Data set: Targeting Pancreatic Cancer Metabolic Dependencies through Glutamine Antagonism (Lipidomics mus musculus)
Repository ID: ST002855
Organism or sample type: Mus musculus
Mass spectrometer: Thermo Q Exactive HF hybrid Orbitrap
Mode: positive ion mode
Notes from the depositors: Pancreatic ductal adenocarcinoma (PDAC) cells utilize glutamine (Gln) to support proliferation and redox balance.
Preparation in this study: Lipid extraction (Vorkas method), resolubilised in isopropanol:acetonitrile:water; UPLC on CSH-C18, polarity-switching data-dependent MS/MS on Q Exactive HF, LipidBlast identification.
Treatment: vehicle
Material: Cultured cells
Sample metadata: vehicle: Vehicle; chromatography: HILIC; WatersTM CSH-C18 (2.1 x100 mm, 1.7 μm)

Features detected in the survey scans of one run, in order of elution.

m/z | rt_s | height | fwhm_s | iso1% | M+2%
826.5058 | 683 | 2.5e4 | 11 | - | -
1126.3256 | 683 | 2.2e4 | 8 | - | -
890.5648 | 683 | 1.8e4 | 8 | - | -
777.4976 | 683 | 1.8e4 | 11 | - | -
356.3348 | 683 | 1.7e4 | 13 | - | -
811.0357 | 683 | 1.6e4 | 8 | - | -
1499.5909 | 683 | 1.5e4 | 9 | - | -
786.5149 | 683 | 1.4e4 | 13 | - | -
953.4698 | 683 | 1.4e4 | 13 | - | -
807.5265 | 683 | 1.3e4 | 9 | - | -
1406.1401 | 684 | 1.4e5 | 7 | 91 | 42
845.5051 | 684 | 1.3e5 | 11 | 41 | -
722.5477 | 684 | 8.6e4 | 8 | 88 | -
1428.6248 | 684 | 8.5e4 | 5 | 59 | -
1137.3173 | 684 | 5.7e4 | 8 | 120 | -
796.5213 | 684 | 4.5e4 | 11 | 157 | -
825.4822 | 684 | 4.0e4 | 8 | - | -
1513.0980 | 684 | 3.9e4 | 7 | 86 | -
1147.8050 | 684 | 3.9e4 | 7 | 141 | -
755.0370 | 684 | 3.7e4 | 9 | - | -
763.5488 | 684 | 3.6e4 | 7 | 97 | -
1162.3192 | 684 | 3.6e4 | 7 | 70 | -
703.9086 | 684 | 3.6e4 | 7 | - | -
702.5762 | 684 | 3.5e4 | 9 | - | -
1035.7351 | 684 | 3.3e4 | 8 | 95 | -
676.5279 | 684 | 3.3e4 | 8 | - | -
804.5173 | 684 | 3.1e4 | 9 | 60 | -
1474.0837 | 684 | 2.5e4 | 9 | 68 | -
747.5385 | 684 | 2.5e4 | 9 | - | -
814.6062 | 684 | 2.4e4 | 7 | - | -
1111.8136 | 684 | 2.3e4 | 8 | - | -
767.0593 | 684 | 2.2e4 | 8 | - | -
682.5793 | 684 | 2.1e4 | 9 | - | -
1145.7997 | 684 | 2.1e4 | 7 | - | -
447.3959 | 684 | 1.9e4 | 21 | - | -
907.6096 | 684 | 1.9e4 | 12 | - | -
1463.0956 | 684 | 1.8e4 | 8 | - | -
886.5146 | 684 | 1.7e4 | 19 | - | -
839.0089 | 684 | 1.7e4 | 11 | 161 | -
468.3892 | 684 | 1.6e4 | 28 | - | -
